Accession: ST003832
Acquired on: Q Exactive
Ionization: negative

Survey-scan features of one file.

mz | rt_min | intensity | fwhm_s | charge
337.089 | 9.06 | 5.0e4 | 4 | -
396.030 | 9.06 | 4.9e4 | 3 | -
333.028 | 9.06 | 4.7e4 | 12 | -
240.052 | 9.06 | 4.4e4 | 4 | -
377.018 | 9.06 | 4.2e4 | 4 | -
699.088 | 9.06 | 4.1e4 | 4 | -
275.089 | 9.06 | 3.9e4 | 7 | -
331.049 | 9.06 | 3.7e4 | 10 | -
371.084 | 9.07 | 1.4e5 | 8 | -
356.032 | 9.07 | 3.9e4 | 10 | -
361.023 | 9.08 | 3.5e5 | 6 | -
218.031 | 9.08 | 3.4e5 | 10 | -
390.050 | 9.08 | 3.2e5 | 7 | 1
341.074 | 9.08 | 3.1e5 | 9 | 1
210.034 | 9.08 | 2.7e5 | 18 | -
379.070 | 9.08 | 2.6e5 | 4 | -
363.039 | 9.08 | 2.6e5 | 10 | 1
449.075 | 9.08 | 1.8e5 | 9 | 1
389.035 | 9.08 | 1.6e5 | 7 | -
479.086 | 9.08 | 1.5e5 | 7 | -
124.008 | 9.08 | 1.4e5 | 7 | -
146.059 | 9.08 | 1.4e5 | 6 | -
461.075 | 9.08 | 1.4e5 | 9 | -
251.078 | 9.08 | 1.0e5 | 9 | -
234.981 | 9.08 | 9.6e4 | 4 | -
378.073 | 9.08 | 9.6e4 | 4 | -
478.089 | 9.08 | 8.7e4 | 4 | -
396.080 | 9.08 | 7.5e4 | 4 | -
398.059 | 9.08 | 7.5e4 | 15 | -
329.033 | 9.08 | 7.4e4 | 7 | -
491.086 | 9.08 | 7.3e4 | 4 | -
409.009 | 9.08 | 7.3e4 | 6 | -
445.080 | 9.08 | 7.0e4 | 7 | -
397.063 | 9.08 | 6.9e4 | 4 | -
507.081 | 9.08 | 6.8e4 | 15 | -
408.048 | 9.08 | 6.7e4 | 9 | -
587.049 | 9.08 | 6.6e4 | 4 | -
328.037 | 9.08 | 6.5e4 | 4 | -
426.071 | 9.08 | 6.5e4 | 12 | -
335.009 | 9.08 | 6.5e4 | 9 | -
230.987 | 9.08 | 6.3e4 | 4 | -
233.155 | 9.08 | 6.2e4 | 4 | -
489.070 | 9.08 | 5.7e4 | 12 | -
465.070 | 9.08 | 5.5e4 | 9 | -
345.045 | 9.08 | 5.5e4 | 6 | -
284.268 | 9.08 | 4.3e4 | 3 | -
411.079 | 9.08 | 4.0e4 | 9 | -
346.057 | 9.10 | 3.3e5 | 13 | 1
278.999 | 9.10 | 2.3e5 | 7 | -
698.084 | 9.10 | 9.1e4 | 9 | -
429.049 | 9.10 | 7.1e4 | 7 | -
232.984 | 9.10 | 2.0e5 | 7 | -
177.004 | 9.10 | 1.7e5 | 6 | -
321.081 | 9.10 | 1.3e5 | 13 | -
391.069 | 9.10 | 1.3e5 | 8 | -
382.551 | 9.10 | 1.2e5 | 6 | -
572.059 | 9.10 | 1.1e5 | 4 | -
407.046 | 9.10 | 1.1e5 | 7 | -
421.063 | 9.10 | 8.7e4 | 6 | -
438.024 | 9.10 | 8.4e4 | 4 | -
587.028 | 9.10 | 8.1e4 | 4 | -
541.057 | 9.10 | 7.6e4 | 4 | -
551.071 | 9.12 | 4.9e4 | 12 | -
432.129 | 9.12 | 3.8e4 | 15 | -
249.026 | 9.13 | 3.0e5 | 10 | -
382.064 | 9.13 | 2.8e5 | 8 | -
347.027 | 9.13 | 1.9e5 | 11 | -
295.068 | 9.13 | 1.4e5 | 4 | -
519.097 | 9.15 | 6.6e4 | 12 | 1
359.027 | 9.15 | 4.4e5 | 4 | 1
522.089 | 9.15 | 3.8e5 | 6 | -
540.054 | 9.15 | 3.6e5 | 10 | -
390.037 | 9.15 | 2.7e5 | 14 | -
357.028 | 9.15 | 2.4e5 | 13 | -
277.057 | 9.15 | 2.0e5 | 26 | -
300.040 | 9.17 | 4.9e4 | 9 | -
362.051 | 9.18 | 2.1e5 | 4 | -
88.012 | 9.20 | 3.9e5 | 9 | -
542.064 | 9.20 | 2.8e5 | 4 | -
373.029 | 9.22 | 1.0e5 | 10 | -
437.075 | 9.22 | 4.1e4 | 15 | -
544.068 | 9.22 | 3.8e4 | 18 | -
372.031 | 9.23 | 3.8e5 | 4 | -
557.060 | 9.23 | 3.0e5 | 4 | -
374.054 | 9.23 | 2.8e5 | 14 | -
429.078 | 9.25 | 3.8e4 | 17 | -
415.082 | 9.27 | 5.1e4 | 16 | -
573.019 | 9.27 | 3.7e4 | 10 | -
375.015 | 9.27 | 3.9e5 | 4 | -
436.025 | 9.29 | 7.0e4 | 31 | -
452.981 | 9.29 | 6.6e4 | 22 | -
350.873 | 9.29 | 4.9e4 | 9 | -
559.024 | 9.29 | 4.1e4 | 23 | -
417.046 | 9.29 | 4.0e4 | 15 | -
533.059 | 9.30 | 3.8e5 | 4 | -
403.969 | 9.34 | 3.9e4 | 20 | -
254.007 | 9.34 | 3.8e4 | 9 | -
231.063 | 9.35 | 4.9e5 | 12 | -
311.063 | 9.35 | 4.4e5 | 9 | -
234.992 | 9.35 | 4.1e5 | 25 | -
